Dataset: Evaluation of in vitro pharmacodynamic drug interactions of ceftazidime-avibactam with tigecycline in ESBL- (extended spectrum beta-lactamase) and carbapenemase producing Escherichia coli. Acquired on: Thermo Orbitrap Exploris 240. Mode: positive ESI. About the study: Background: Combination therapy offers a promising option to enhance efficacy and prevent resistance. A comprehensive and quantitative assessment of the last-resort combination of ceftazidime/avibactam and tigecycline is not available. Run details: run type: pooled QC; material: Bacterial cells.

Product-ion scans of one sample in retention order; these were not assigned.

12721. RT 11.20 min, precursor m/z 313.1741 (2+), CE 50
590.723 / 7, 525.493 / 8, 400.231 / 21, 335.833 / 7, 329.192 / 8, 268.171 / 7, 253.316 / 7, 235.072 / 8, 228.418 / 84, 175.118 / 10, 154.575 / 7, 141.103 / 7, 91.468 / 8, 86.096 / 22, 83.869 / 7, 74.907 / 7, 72.173 / 7, 70.065 / 100

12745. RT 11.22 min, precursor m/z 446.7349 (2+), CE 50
779.414 / 21, 773.596 / 15, 722.396 / 21, 625.339 / 51, 554.306 / 63, 497.285 / 17, 445.088 / 13, 312.168 / 16, 290.736 / 14, 283.141 / 15, 255.147 / 30, 244.165 / 62, 233.283 / 15, 228.437 / 52, 228.405 / 100, 226.120 / 19, 194.767 / 15, 171.077 / 30, 155.081 / 35, 147.113 / 34, 143.082 / 39, 141.103 / 33, 130.086 / 32, 129.102 / 29, 127.087 / 55, 104.053 / 22, 94.734 / 14, 94.657 / 14

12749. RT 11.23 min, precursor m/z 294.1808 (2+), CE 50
525.533 / 3, 279.943 / 2, 228.431 / 13, 228.399 / 8, 199.041 / 3, 147.113 / 6, 130.086 / 4, 129.102 / 10, 123.606 / 3, 120.081 / 10, 84.081 / 100, 72.108 / 3

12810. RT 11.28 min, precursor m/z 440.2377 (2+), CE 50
725.397 / 59, 693.238 / 17, 228.476 / 21, 228.418 / 100, 228.364 / 19, 226.148 / 16, 155.081 / 22, 143.082 / 20, 127.086 / 79

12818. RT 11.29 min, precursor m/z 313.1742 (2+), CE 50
530.372 / 2, 400.229 / 15, 329.194 / 5, 255.146 / 4, 249.146 / 5, 228.408 / 7, 227.226 / 3, 188.576 / 2, 175.119 / 4, 158.092 / 3, 155.081 / 3, 141.102 / 6, 140.082 / 2, 129.066 / 3, 127.086 / 9, 107.175 / 2, 106.327 / 2, 101.070 / 4, 86.097 / 4, 70.065 / 100

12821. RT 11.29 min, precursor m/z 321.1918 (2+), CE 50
393.581 / 5, 389.599 / 5, 263.140 / 10, 228.443 / 7, 228.417 / 100, 166.062 / 7, 158.976 / 5, 126.348 / 6, 110.071 / 48, 93.746 / 6, 87.086 / 6, 84.081 / 58, 70.065 / 58

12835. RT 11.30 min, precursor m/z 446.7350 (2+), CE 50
779.413 / 12, 625.339 / 19, 554.305 / 30, 497.287 / 7, 300.726 / 8, 228.430 / 100, 228.398 / 44, 226.119 / 9, 171.078 / 10, 169.098 / 10, 159.417 / 8, 155.082 / 18, 143.082 / 17, 141.102 / 14, 127.087 / 33, 117.454 / 7

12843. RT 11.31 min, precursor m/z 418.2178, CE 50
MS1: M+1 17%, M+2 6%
228.435 / 86, 228.402 / 100, 84.081 / 58, 70.065 / 70, 63.317 / 18, 57.264 / 19, 51.552 / 19

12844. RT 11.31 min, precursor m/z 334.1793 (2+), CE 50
663.550 / 6, 555.297 / 7, 554.303 / 13, 400.233 / 13, 329.194 / 6, 255.145 / 7, 249.144 / 6, 228.424 / 29, 221.994 / 5, 175.117 / 6, 171.076 / 7, 158.092 / 5, 155.082 / 7, 143.082 / 15, 127.087 / 14, 95.054 / 5, 87.063 / 6, 86.060 / 100, 71.069 / 7

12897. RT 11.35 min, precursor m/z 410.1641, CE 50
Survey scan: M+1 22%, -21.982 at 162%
410.167 / 100, 365.144 / 70, 360.413 / 35, 352.190 / 26, 333.904 / 26, 282.107 / 84, 185.055 / 33, 120.081 / 39, 84.081 / 55

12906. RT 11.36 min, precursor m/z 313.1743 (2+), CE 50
626.216 / 7, 530.048 / 8, 400.232 / 24, 371.068 / 7, 329.192 / 8, 290.571 / 7, 228.426 / 24, 185.088 / 6, 127.087 / 13, 124.196 / 7, 110.072 / 11, 88.812 / 7, 86.578 / 6, 75.173 / 7, 70.065 / 100, 69.271 / 7

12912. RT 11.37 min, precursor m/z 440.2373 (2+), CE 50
725.390 / 65, 540.895 / 12, 444.604 / 13, 387.350 / 14, 341.218 / 13, 229.918 / 13, 228.437 / 41, 228.405 / 100, 200.322 / 12, 195.076 / 14, 175.118 / 13, 171.077 / 18, 143.082 / 13, 134.395 / 12, 127.087 / 78, 110.071 / 16, 101.858 / 12

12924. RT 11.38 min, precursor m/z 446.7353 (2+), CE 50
779.421 / 6, 625.345 / 16, 554.306 / 9, 548.594 / 6, 497.281 / 9, 256.350 / 6, 228.418 / 100, 224.158 / 5, 197.104 / 6, 171.076 / 7, 155.080 / 9, 141.102 / 7, 129.103 / 8, 127.087 / 18

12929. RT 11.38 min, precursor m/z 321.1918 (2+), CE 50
595.245 / 9, 263.139 / 16, 256.931 / 8, 253.738 / 6, 228.436 / 15, 228.405 / 38, 166.948 / 7, 120.081 / 10, 110.080 / 10, 110.071 / 76, 84.081 / 93, 83.061 / 9, 70.065 / 100

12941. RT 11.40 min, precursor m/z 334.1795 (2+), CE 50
554.308 / 11, 528.442 / 8, 426.517 / 9, 336.950 / 8, 228.424 / 100, 203.835 / 8, 155.082 / 9, 143.082 / 18, 127.087 / 17, 113.835 / 8, 86.060 / 90, 72.081 / 16

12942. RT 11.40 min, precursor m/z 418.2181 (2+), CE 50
356.812 / 14, 261.516 / 12, 228.437 / 57, 228.405 / 100, 173.130 / 22, 129.103 / 16, 110.071 / 19, 99.256 / 16, 93.736 / 17, 91.632 / 13

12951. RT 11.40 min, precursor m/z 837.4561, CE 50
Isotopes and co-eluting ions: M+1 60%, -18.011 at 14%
837.459 / 100, 801.018 / 9, 624.328 / 17, 353.220 / 12, 307.891 / 12, 291.352 / 9, 197.104 / 15, 183.149 / 23, 171.077 / 19, 160.801 / 10, 155.081 / 12, 143.083 / 12, 138.068 / 10, 127.087 / 22

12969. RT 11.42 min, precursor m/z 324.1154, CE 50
228.459 / 27, 228.410 / 89, 137.312 / 26, 70.065 / 100, 65.212 / 30, 60.601 / 25, 60.056 / 43, 50.466 / 29

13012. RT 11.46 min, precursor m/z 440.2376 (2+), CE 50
769.506 / 13, 725.396 / 52, 676.378 / 13, 328.937 / 13, 272.681 / 13, 265.119 / 18, 228.425 / 40, 171.076 / 13, 155.081 / 12, 143.082 / 21, 136.076 / 100, 127.087 / 80, 110.072 / 18

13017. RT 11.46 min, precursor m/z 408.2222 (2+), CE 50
650.520 / 36, 427.280 / 58, 228.423 / 100, 165.838 / 37, 120.792 / 37, 112.088 / 43, 86.389 / 40, 86.060 / 81

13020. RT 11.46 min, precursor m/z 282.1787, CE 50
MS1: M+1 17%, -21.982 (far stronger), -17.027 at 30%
282.181 / 57, 228.409 / 100, 169.094 / 31, 151.084 / 22, 70.382 / 15

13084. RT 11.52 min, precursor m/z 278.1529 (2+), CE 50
393.016 / 6, 228.418 / 47, 175.068 / 5, 166.852 / 6, 164.622 / 5, 147.113 / 20, 146.463 / 6, 132.219 / 5, 130.086 / 33, 129.103 / 15, 104.053 / 35, 84.081 / 100, 70.065 / 16, 61.011 / 19

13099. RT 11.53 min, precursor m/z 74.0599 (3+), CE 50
219.254 / 3, 197.318 / 3, 164.227 / 3, 115.205 / 3, 112.701 / 4, 103.519 / 3, 84.499 / 3, 82.906 / 3, 80.384 / 3, 76.889 / 3, 74.060 / 100, 60.847 / 3, 57.033 / 34, 56.049 / 80, 53.136 / 4

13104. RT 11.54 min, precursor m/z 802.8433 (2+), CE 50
1216.959 / 24, 706.415 / 30, 331.158 / 25, 328.707 / 25, 263.010 / 28, 228.432 / 100, 228.400 / 73, 183.076 / 25, 171.077 / 44, 165.102 / 29

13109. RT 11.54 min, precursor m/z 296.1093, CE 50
228.455 / 3, 228.437 / 5, 228.402 / 7, 84.081 / 100, 66.590 / 3, 57.656 / 3, 56.049 / 5

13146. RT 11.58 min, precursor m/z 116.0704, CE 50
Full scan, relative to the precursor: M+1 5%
116.070 / 21, 70.065 / 100

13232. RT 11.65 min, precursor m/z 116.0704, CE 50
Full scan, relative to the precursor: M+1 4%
116.071 / 20, 70.065 / 100

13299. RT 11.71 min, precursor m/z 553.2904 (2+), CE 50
821.418 / 16, 684.191 / 9, 667.359 / 14, 561.600 / 8, 544.500 / 8, 282.811 / 9, 274.421 / 10, 228.439 / 24, 228.407 / 100, 179.791 / 10, 164.397 / 10, 129.102 / 29, 127.087 / 19, 120.715 / 8

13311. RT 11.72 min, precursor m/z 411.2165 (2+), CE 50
668.357 / 17, 667.347 / 73, 243.380 / 14, 228.410 / 79, 171.076 / 23, 155.081 / 35, 143.082 / 13, 134.292 / 11, 127.086 / 100, 86.060 / 14

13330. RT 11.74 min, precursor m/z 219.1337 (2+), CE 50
244.909 / 16, 228.435 / 47, 228.402 / 64, 225.225 / 15, 169.331 / 14, 165.245 / 14, 145.669 / 12, 131.235 / 12, 106.670 / 13, 103.903 / 12, 86.096 / 67, 85.890 / 12, 82.821 / 12, 74.060 / 100, 72.081 / 47, 60.044 / 66, 56.912 / 13, 56.050 / 24, 51.591 / 12

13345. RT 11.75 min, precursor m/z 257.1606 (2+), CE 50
445.993 / 5, 365.191 / 9, 288.203 / 14, 228.415 / 22, 209.094 / 9, 192.105 / 6, 175.119 / 9, 162.051 / 5, 139.087 / 20, 129.102 / 10, 126.055 / 10, 125.034 / 5, 115.087 / 6, 114.212 / 6, 112.087 / 13, 98.096 / 65, 98.060 / 24, 97.040 / 5, 86.096 / 21, 84.081 / 54, 70.925 / 5, 70.065 / 100, 70.029 / 7, 67.054 / 5

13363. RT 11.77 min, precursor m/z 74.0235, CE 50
74.024 / 100, 57.070 / 3, 57.033 / 25, 56.049 / 54, 46.029 / 4, 43.215 / 2, 42.125 / 2

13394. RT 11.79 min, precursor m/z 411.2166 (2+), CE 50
668.357 / 10, 667.350 / 71, 554.307 / 10, 497.287 / 11, 339.166 / 6, 312.168 / 10, 255.146 / 7, 228.408 / 24, 216.753 / 5, 208.109 / 7, 171.076 / 18, 155.081 / 29, 143.082 / 14, 141.101 / 6, 127.086 / 100, 111.705 / 5, 86.060 / 20

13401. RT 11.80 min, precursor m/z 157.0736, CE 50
111.075 / 100, 110.071 / 24, 96.064 / 8, 95.060 / 2, 94.048 / 9, 93.045 / 3, 84.063 / 12, 83.061 / 7, 83.056 / 2

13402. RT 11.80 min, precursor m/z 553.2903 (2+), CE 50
821.415 / 19, 764.408 / 19, 667.355 / 18, 514.037 / 11, 258.475 / 10, 236.637 / 9, 228.437 / 40, 228.405 / 100, 155.082 / 11, 129.103 / 21, 127.087 / 15

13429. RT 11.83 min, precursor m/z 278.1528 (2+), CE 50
228.418 / 2, 147.113 / 2, 130.086 / 2, 129.102 / 5, 84.081 / 100, 70.065 / 3

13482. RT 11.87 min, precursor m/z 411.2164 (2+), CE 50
667.351 / 74, 635.560 / 5, 554.304 / 13, 497.283 / 10, 386.507 / 5, 312.165 / 5, 255.146 / 10, 244.052 / 5, 228.416 / 16, 182.777 / 4, 175.119 / 6, 171.077 / 15, 170.042 / 6, 155.081 / 22, 143.082 / 10, 141.102 / 6, 127.086 / 100, 86.060 / 18

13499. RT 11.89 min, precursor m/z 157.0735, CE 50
111.075 / 100, 110.071 / 25, 96.064 / 8, 95.060 / 2, 94.048 / 9, 93.045 / 4, 84.063 / 13, 84.057 / 2, 83.061 / 7

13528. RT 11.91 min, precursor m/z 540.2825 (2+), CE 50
553.769 / 14, 253.117 / 18, 228.475 / 17, 228.417 / 100, 228.357 / 18, 146.006 / 16

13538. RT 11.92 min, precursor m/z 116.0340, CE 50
70.065 / 100

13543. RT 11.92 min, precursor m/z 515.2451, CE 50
457.655 / 32, 310.822 / 34, 225.088 / 100, 128.132 / 32, 128.071 / 49, 86.060 / 88, 70.065 / 50, 59.091 / 37

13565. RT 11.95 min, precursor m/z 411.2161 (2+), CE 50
668.357 / 12, 667.350 / 84, 650.329 / 11, 554.304 / 10, 497.285 / 4, 400.235 / 4, 312.165 / 9, 268.127 / 6, 255.144 / 7, 228.417 / 36, 171.077 / 15, 158.747 / 4, 155.081 / 25, 143.081 / 14, 141.102 / 7, 127.086 / 100, 116.071 / 5, 115.908 / 4, 115.087 / 6, 112.804 / 3, 112.086 / 4, 104.074 / 4, 100.254 / 4, 86.060 / 25

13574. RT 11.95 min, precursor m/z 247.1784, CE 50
230.158 / 5, 148.116 / 2, 147.113 / 2, 130.106 / 4, 130.086 / 2, 129.102 / 3, 85.084 / 72, 84.081 / 100, 56.049 / 4

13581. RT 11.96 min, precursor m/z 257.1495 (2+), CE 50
228.420 / 17, 214.156 / 11, 211.156 / 8, 194.130 / 5, 158.357 / 4, 158.092 / 6, 112.087 / 35, 107.495 / 4, 98.096 / 50, 98.060 / 23, 72.081 / 4, 70.065 / 100, 54.911 / 4

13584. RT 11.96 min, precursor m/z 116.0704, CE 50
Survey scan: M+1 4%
116.070 / 19, 70.065 / 100

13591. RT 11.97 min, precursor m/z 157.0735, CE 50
111.075 / 100, 110.071 / 21, 96.064 / 9, 95.061 / 2, 94.048 / 8, 93.045 / 3, 84.063 / 12, 84.057 / 2, 83.061 / 7, 83.056 / 2, 82.053 / 2

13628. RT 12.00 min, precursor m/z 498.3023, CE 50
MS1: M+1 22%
261.141 / 48, 123.840 / 57, 99.090 / 55, 70.065 / 100

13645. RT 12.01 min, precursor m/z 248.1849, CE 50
248.185 / 2, 231.160 / 4, 86.087 / 12, 86.081 / 3, 85.084 / 48, 84.081 / 100, 72.081 / 2, 56.049 / 3

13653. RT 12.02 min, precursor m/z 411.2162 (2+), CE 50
668.353 / 12, 667.350 / 82, 650.320 / 11, 577.237 / 7, 554.307 / 9, 497.284 / 9, 426.212 / 7, 317.377 / 6, 308.370 / 7, 297.961 / 8, 228.431 / 19, 171.077 / 12, 169.098 / 7, 155.081 / 36, 143.082 / 13, 136.583 / 6, 127.086 / 100, 86.060 / 29

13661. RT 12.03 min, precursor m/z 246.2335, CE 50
229.154 / 3, 147.113 / 3, 130.086 / 2, 129.102 / 4, 84.081 / 100, 56.049 / 2

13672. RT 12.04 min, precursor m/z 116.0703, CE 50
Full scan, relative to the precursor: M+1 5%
116.070 / 19, 70.065 / 100
